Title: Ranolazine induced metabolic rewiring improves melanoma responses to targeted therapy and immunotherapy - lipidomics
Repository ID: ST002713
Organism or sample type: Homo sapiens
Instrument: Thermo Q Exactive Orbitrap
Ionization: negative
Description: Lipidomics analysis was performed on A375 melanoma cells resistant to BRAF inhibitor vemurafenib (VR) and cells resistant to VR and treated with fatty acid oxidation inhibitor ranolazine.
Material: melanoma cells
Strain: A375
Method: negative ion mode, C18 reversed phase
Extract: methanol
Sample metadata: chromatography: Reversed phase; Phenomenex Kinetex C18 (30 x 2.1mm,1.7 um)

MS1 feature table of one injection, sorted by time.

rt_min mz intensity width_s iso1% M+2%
1.01 305.1612 9.1e3 2 - -
1.01 226.1446 8.6e3 6 - -
1.01 156.1020 8.0e3 7 - -
1.01 218.9581 7.6e3 4 - -
1.01 415.2337 7.4e3 3 - -
1.01 166.0501 7.3e3 4 - -
1.02 228.1603 9.2e3 48 - -
1.02 236.1042 7.5e3 3 - -
1.02 255.2151 5.5e3 3 - -
1.03 179.8595 9.1e3 9 - -
1.03 235.9612 8.5e3 43 - -
1.03 235.9636 7.5e3 2 - -
1.03 329.1971 7.5e3 3 - -
1.03 347.1714 8.4e3 14 - -
1.04 489.1772 1.1e4 11 - -
1.05 236.9769 7.5e4 88 - -
1.05 369.1917 6.4e3 3 - -
1.05 341.2336 6.1e3 4 - -
1.05 218.9988 7.7e3 19 - -
1.05 182.8559 7.5e3 8 - -
1.05 285.9326 7.0e3 7 - -
1.06 174.9461 7.6e3 3 - -
1.06 211.9189 6.9e3 3 - -
1.07 309.2070 6.8e3 7 - -
1.07 297.2800 8.3e3 4 - -
1.07 251.1291 7.9e3 7 - -
1.07 130.0579 7.0e3 21 - -
1.07 164.0205 6.9e3 4 - -
1.07 202.9027 6.4e3 5 - -
1.08 177.9674 2.2e4 73 - -
1.08 375.1661 7.6e3 7 - -
1.08 277.1447 6.6e3 2 - -
1.09 345.2285 8.7e3 4 - -
1.09 142.0863 6.3e3 7 - -
1.09 255.2218 1.3e4 8 - -
1.09 357.1556 6.9e3 6 - -
1.09 325.1659 5.3e3 3 - -
1.10 236.9920 8.3e3 8 - -
1.10 140.0342 6.6e3 5 - -
1.11 221.9577 1.1e4 38 - -
1.11 357.2285 7.0e3 5 - -
1.12 238.9751 6.6e3 10 - -
1.12 297.2072 5.8e3 4 - -
1.12 182.9207 5.4e3 3 - -
1.14 157.0609 7.0e3 5 - -
1.14 305.0235 5.9e3 3 - -
1.14 202.1081 5.9e3 5 - -
1.15 203.0226 7.3e4 98 - -
1.15 202.0287 1.4e4 3 - -
1.15 593.1227 9.6e3 26 - -
1.15 188.0823 8.2e3 6 - -
1.15 160.9730 6.4e3 5 - -
1.16 232.9753 6.5e4 6 - -
1.16 191.1283 5.6e4 2 - -
1.16 149.0809 2.8e4 2 - -
1.16 207.1235 1.8e4 2 - -
1.16 177.1125 1.5e4 2 - -
1.16 249.1709 1.4e4 3 - -
1.16 292.0255 1.3e4 8 - -
1.16 243.0875 9.2e3 8 - -
1.16 317.1971 8.8e3 9 - -
1.16 171.1131 7.8e3 8 - -
1.16 146.0813 7.8e3 4 - -
1.16 176.9494 7.0e3 10 - -
1.16 171.0768 6.7e3 5 - -
1.16 200.0924 6.4e3 5 - -
1.16 216.8534 2.2e4 107 - -
1.16 174.1128 7.5e3 2 - -
1.16 389.2185 7.1e3 5 - -
1.16 216.9928 5.9e3 4 - -
1.17 314.1976 1.0e4 27 - -
1.17 299.0445 7.9e3 13 - -
1.17 198.0768 6.9e3 7 - -
1.17 489.2706 6.9e3 3 - -
1.17 413.2182 6.7e3 2 - -
1.18 289.0872 8.3e3 4 - -
1.18 255.2219 1.1e4 4 - -
1.18 429.0803 8.3e3 4 - -
1.18 167.1069 7.1e3 7 - -
1.18 195.0658 6.7e3 10 - -
1.19 459.1662 8.9e3 4 - -
1.19 401.1819 8.8e3 7 - -
1.19 218.9582 5.7e3 2 - -
1.20 226.1447 7.5e3 4 - -
1.20 208.1088 6.4e3 4 - -
1.20 237.9733 1.3e4 14 - -
1.20 393.9628 8.4e3 4 - -
1.21 239.0671 1.2e4 58 - -
1.21 281.1397 7.3e3 11 - -
1.21 361.1872 6.9e3 6 - -
1.21 179.8595 6.7e3 8 - -
1.21 199.0608 5.8e3 2 - -
1.22 248.0800 2.3e4 9 25 -
1.22 344.2445 1.1e4 16 - -
1.22 271.9407 1.1e4 51 - -
1.22 297.1344 8.4e3 12 - -
1.22 337.2367 7.1e3 5 - -
1.22 196.0974 6.1e3 5 - -
1.22 251.1290 7.4e3 5 - -
1.22 301.9063 6.6e3 4 - -
1.22 345.1922 6.5e3 5 - -
1.23 231.9784 8.8e3 9 - -
1.23 161.0347 8.0e3 18 - -
1.23 325.2023 7.5e3 6 - -
1.23 289.1661 7.4e3 8 - -
1.23 299.1139 7.2e3 6 - -
1.24 144.1101 1.1e4 49 - -
1.24 303.2333 6.2e3 6 - -
1.24 214.9056 5.7e3 4 - -
1.24 368.9768 8.7e4 4 10 -
1.24 412.9669 3.0e4 4 - -
1.24 228.9790 2.6e4 106 - -
1.24 287.9945 9.0e3 13 - -
1.24 297.1710 7.9e3 18 - -
1.24 311.1503 6.9e3 4 - -
1.24 391.1976 6.8e3 7 - -
1.24 182.8560 6.0e3 5 - -
1.24 503.2501 5.6e3 4 - -
1.25 220.9599 7.5e3 20 - -
1.26 237.9738 1.5e4 11 - -
1.26 497.1677 1.4e4 13 - -
1.26 215.0510 9.4e3 34 - -
1.26 433.2443 9.1e3 6 - -
1.26 234.9633 6.9e3 21 - -
1.26 165.1025 6.4e3 3 - -
1.26 417.1784 6.3e3 3 - -
1.27 224.0273 3.2e4 14 - -
1.27 225.0249 2.3e4 13 - -
1.27 486.6422 1.3e4 2 - -
1.27 240.0587 1.3e4 8 - -
1.27 241.0565 1.0e4 8 - -
1.27 385.2232 7.5e3 3 - -
1.27 283.2482 6.3e3 13 - -
1.28 239.0596 9.6e4 12 - -
1.28 357.1556 9.1e3 3 - -
1.28 221.1544 8.7e3 18 - -
1.29 237.1495 9.3e3 32 - -
1.29 303.1818 7.7e3 4 - -
1.29 325.1660 7.3e3 6 - -
1.29 199.0608 7.1e3 3 - -
1.29 207.1023 6.1e3 2 - -
1.30 165.0549 8.5e3 18 - -
1.30 228.1240 8.1e3 4 - -
1.30 309.1709 8.0e3 6 - -
1.30 267.1603 7.7e3 19 - -
1.30 301.9063 7.2e3 4 - -
1.30 163.0392 6.6e3 6 - -
1.30 204.1138 6.6e3 2 - -
1.30 255.2469 1.5e4 22 - -
1.30 393.9633 7.9e3 3 - -
1.30 369.1919 7.1e3 8 - -
1.31 448.1379 8.0e3 9 - -
1.32 212.1038 7.2e3 4 - -
1.32 221.1293 6.7e3 3 - -
1.32 222.1246 6.6e3 6 - -
1.32 167.1069 9.8e3 25 - -
1.32 251.1290 6.8e3 5 - -
1.32 177.0550 6.7e3 3 - -
1.32 251.1653 6.6e3 9 - -
1.33 447.1346 3.5e4 16 - -
1.33 411.2391 1.9e4 6 - -
1.33 459.2241 8.0e3 9 - -
1.33 387.1664 7.8e3 12 - -
1.33 127.0501 5.8e3 4 - -
1.34 361.2236 1.1e4 22 - -
1.34 626.3486 8.5e3 2 - -
1.34 431.1926 5.9e3 2 - -
1.35 429.2495 7.5e3 6 - -
1.35 443.2289 7.3e3 10 - -
1.35 255.2466 1.5e4 3 - -
1.35 192.9808 9.1e3 37 - -
1.35 255.2151 7.0e3 6 - -
1.36 483.2606 8.9e3 4 - -
1.36 337.2368 7.9e3 6 - -
1.36 192.1024 7.6e3 4 - -
1.36 299.1139 7.3e3 14 - -
1.36 236.9921 6.2e3 3 - -
1.36 182.8559 6.1e3 3 - -
1.36 297.2801 7.9e3 10 - -
1.37 228.1685 9.8e3 46 - -
1.37 277.1447 9.4e3 20 - -
1.37 220.9600 6.8e3 4 - -
1.37 299.0268 6.7e3 3 - -
1.37 287.9945 5.7e3 4 - -
1.38 166.0501 8.7e3 15 - -
1.38 314.1976 7.5e3 13 - -
1.38 344.2445 7.4e3 6 - -
1.38 226.1447 6.8e3 5 - -
1.38 399.2026 8.3e3 9 - -
1.38 281.1398 7.6e3 3 - -
1.38 533.2970 7.5e3 4 - -
1.39 445.1870 1.3e4 20 - -
1.39 417.2498 1.0e4 9 - -
1.39 489.2708 9.2e3 12 - -
1.40 375.2392 1.4e4 6 - -
1.40 255.0875 1.1e4 29 - -
1.40 369.1921 6.9e3 8 - -
1.41 255.2463 1.7e4 8 - -
1.41 437.1188 1.0e4 2 - -
1.41 315.2179 9.7e3 14 - -
1.41 253.1082 8.8e3 31 - -
1.41 435.1219 2.4e4 4 - -
1.41 212.1037 8.1e3 4 - -
1.41 132.0556 6.1e3 3 - -
1.42 341.1607 9.5e3 15 - -
1.42 519.2814 7.7e3 3 - -
1.42 247.1190 6.4e3 3 - -
1.42 237.9740 1.3e4 12 - -
1.42 517.2655 7.7e3 8 - -
1.42 303.1453 6.4e3 5 - -
1.42 162.9129 5.7e3 3 - -
1.43 251.1653 8.7e3 6 - -
1.43 343.1400 8.4e3 24 - -
1.43 433.2081 8.3e3 20 - -
1.44 127.0137 7.0e3 9 - -
1.44 198.8639 6.1e3 2 - -
1.44 179.1071 5.7e3 3 - -
1.44 259.0824 6.5e3 9 - -
1.44 281.2125 6.5e3 3 - -
1.45 403.2704 9.4e3 20 - -
1.46 327.2544 8.3e3 15 - -
1.46 462.9636 8.0e3 2 - -
1.46 427.2337 6.9e3 6 - -
1.46 418.9737 1.5e4 3 - -
1.46 234.9712 1.3e4 5 - -
1.46 478.2530 1.1e4 21 - -
1.46 309.1712 9.4e3 9 - -
1.47 788.5459 2.7e4 34 - -
1.47 313.2024 1.0e4 34 - -
1.47 198.1131 7.1e3 12 - -
1.47 317.1245 6.9e3 3 - -
1.48 339.1814 7.5e3 5 - -
1.48 261.1347 7.3e3 2 - -
1.48 345.1921 7.1e3 10 - -
1.49 287.2230 2.1e4 24 - -
1.49 251.1290 7.7e3 6 - -
1.50 487.6500 1.1e5 3 45 -
1.50 519.2811 8.6e3 10 - -
1.50 417.2500 8.1e3 3 - -
1.50 143.0201 6.3e3 4 - -
1.50 223.1450 6.2e3 2 - -
1.50 433.2080 1.0e4 5 - -
1.50 166.0502 8.0e3 3 - -
1.51 242.1841 2.0e4 36 - -
1.51 277.1811 7.5e3 9 - -
1.52 397.2596 7.1e3 8 - -
1.53 240.0592 6.8e3 4 - -
1.53 427.2700 5.9e3 3 - -
1.54 167.1433 1.0e4 25 - -
1.54 283.1665 1.6e4 15 - -
1.54 447.2239 1.0e4 17 - -
1.55 312.2265 9.6e3 18 - -
1.55 387.1665 9.4e3 10 - -
1.55 521.1817 8.3e3 2 - -
1.55 503.2502 7.5e3 4 - -
1.55 195.9053 7.1e3 3 - -
1.55 180.0659 6.7e3 5 - -
1.56 500.6579 9.3e4 4 45 -
1.56 371.2442 1.7e4 23 - -
1.56 149.0809 9.9e3 3 - -
1.56 299.1139 8.6e3 8 - -
1.56 190.0980 6.6e3 3 - -
1.56 241.1808 1.2e5 39 - -
1.56 161.9127 4.7e4 89 - -
1.56 172.1416 3.8e4 92 - -
1.56 339.1199 1.7e4 13 - -
1.56 445.2081 9.5e3 17 - -
1.56 303.2333 6.0e3 3 - -
1.57 395.2438 1.1e4 8 - -
1.57 429.2496 9.6e3 7 - -
1.57 317.1244 9.2e3 9 - -
1.57 339.1817 9.1e3 4 - -
1.58 160.9345 2.7e4 65 - -
1.58 389.2552 1.4e4 4 - -
1.58 515.2863 8.2e3 13 - -
1.58 251.1653 8.1e3 5 - -
1.58 473.2186 1.0e4 5 - -
1.58 223.1449 8.4e3 4 - -
1.58 251.1291 8.1e3 7 - -
1.59 351.1201 1.7e4 10 - -
1.59 402.3059 1.5e4 15 - -
1.59 789.5488 1.4e4 39 - -
1.59 230.9772 1.1e4 53 - -
1.59 477.2704 1.0e4 22 - -
1.59 443.2653 9.7e3 23 - -
1.59 175.9617 6.8e3 4 - -
1.60 506.9896 1.6e4 4 - -
1.60 533.2967 1.0e4 7 - -
1.60 445.2808 6.8e3 10 - -
1.60 525.2499 6.0e4 12 38 -
1.60 442.9939 1.5e4 2 - -
1.60 392.9768 1.2e4 2 - -
1.60 176.8582 9.0e3 12 - -
1.60 431.1922 7.7e3 4 - -
1.61 525.6655 4.4e4 3 61 -
1.61 309.2073 1.6e4 33 - -
1.61 537.6656 1.3e4 4 - -
1.61 534.9849 1.2e4 2 - -
1.61 383.2078 7.9e3 2 - -
1.61 297.2800 7.8e3 4 - -
1.61 401.3023 5.8e4 14 - -
1.61 346.2965 3.9e4 4 26 -
1.61 180.9228 1.6e4 69 - -
1.61 385.2235 9.3e3 14 - -
1.61 165.0549 8.7e3 14 - -
1.62 494.6578 1.3e4 2 - -
1.62 235.1338 1.1e4 56 - -
1.62 281.1397 9.4e3 17 - -
1.62 165.0661 9.4e3 6 - -
1.62 397.2593 7.5e3 5 - -
1.63 513.6653 2.1e4 8 - -
1.63 307.0779 1.3e4 19 - -
1.63 147.0189 8.6e3 24 - -
1.63 221.1544 8.6e3 13 - -
1.63 212.1370 8.5e3 4 - -
1.63 265.1810 7.9e3 6 - -
1.64 267.1439 2.6e4 10 - -
1.64 255.2440 1.3e4 6 - -
1.64 303.1452 9.6e3 20 - -
1.64 369.1921 9.4e3 9 - -
1.64 343.1401 9.0e3 12 - -
1.64 593.1225 1.1e4 18 - -
1.64 148.0757 1.0e4 17 - -
1.64 127.0752 8.3e3 5 - -
1.65 521.1821 3.4e4 3 - -
1.65 427.2337 7.2e3 7 - -
1.65 387.2753 7.1e3 3 - -
1.66 404.1507 1.9e4 9 - -
1.66 255.2469 1.8e4 19 - -
1.66 219.9773 1.3e4 58 - -
1.66 719.3443 1.3e4 7 - -
1.66 289.0871 1.2e4 12 - -
1.66 487.2551 1.0e4 29 - -
1.66 309.1535 9.8e3 6 - -
1.66 355.2128 7.8e3 3 - -
1.67 507.6653 1.3e4 2 - -
1.67 350.1256 1.1e4 9 - -
1.68 194.0817 5.2e4 18 - -
1.68 538.6733 1.4e4 4 - -
1.68 198.8639 9.3e3 14 - -
1.68 413.2546 9.1e3 7 - -
1.68 221.0816 8.5e3 15 - -
1.68 209.1292 8.3e3 6 - -
1.68 383.2440 7.6e3 11 - -
1.69 375.1663 1.0e4 34 - -
1.69 389.2184 8.7e3 27 - -
1.69 132.9223 7.8e3 3 - -
1.69 189.0300 7.2e3 4 - -
1.69 243.1965 2.5e4 38 - -
1.69 163.0756 1.0e4 53 - -
1.69 515.2862 8.1e3 3 - -
1.70 389.2550 1.4e4 12 - -
1.70 259.0824 9.2e3 12 - -
1.70 192.9808 6.3e3 2 - -
1.71 144.0736 1.4e4 86 - -
1.71 148.9692 9.6e3 48 - -
1.71 415.3066 8.4e3 11 - -
1.71 369.3011 7.8e3 4 - -
1.71 417.2498 9.4e3 14 - -
1.71 517.2654 8.6e3 13 - -
1.72 191.1282 7.4e4 2 - -
1.72 277.1846 1.3e4 12 - -
1.72 130.0579 7.6e3 6 - -
1.72 251.2018 6.9e3 4 - -
1.73 418.3260 2.3e4 21 - -
1.73 232.0614 9.9e3 48 - -
1.73 313.2024 9.8e3 13 - -
1.73 299.0266 8.4e3 4 - -
1.73 256.2000 3.0e4 26 - -
1.73 441.2860 9.5e3 6 - -
1.73 399.3117 8.6e3 5 - -
1.73 339.1816 7.8e3 10 - -
1.74 373.2233 9.6e3 34 - -
1.74 403.2340 8.5e3 7 - -
1.75 345.1922 1.1e4 8 - -
1.75 180.0659 8.3e3 2 - -
1.75 1004.3388 1.8e4 4 42 -
1.75 267.1239 1.1e4 51 - -
1.75 165.0661 7.7e3 4 - -
1.76 494.2527 1.4e4 4 - -
1.76 501.3072 8.8e3 6 - -
1.76 237.9745 8.7e3 6 - -
1.76 397.2595 8.3e3 7 - -
1.76 126.0548 7.8e3 4 - -
1.76 141.0658 6.9e3 5 - -
1.77 429.2495 9.7e3 6 - -
1.77 321.1741 9.2e3 3 - -
1.77 439.3066 9.0e3 3 - -
1.77 197.0926 8.1e3 6 - -
1.77 526.6727 8.1e3 5 - -
1.77 315.2542 5.5e4 15 22 -
1.77 297.2800 7.7e3 3 - -
1.78 405.2862 4.3e4 13 - -
1.78 1030.3556 1.3e4 3 - -
1.78 525.6646 1.2e4 4 - -
1.78 271.9407 8.4e3 7 - -
1.78 170.0814 7.6e3 9 - -
1.79 283.1666 1.0e4 5 - -
1.79 269.1510 8.9e3 3 - -
1.79 369.1920 8.4e3 17 - -
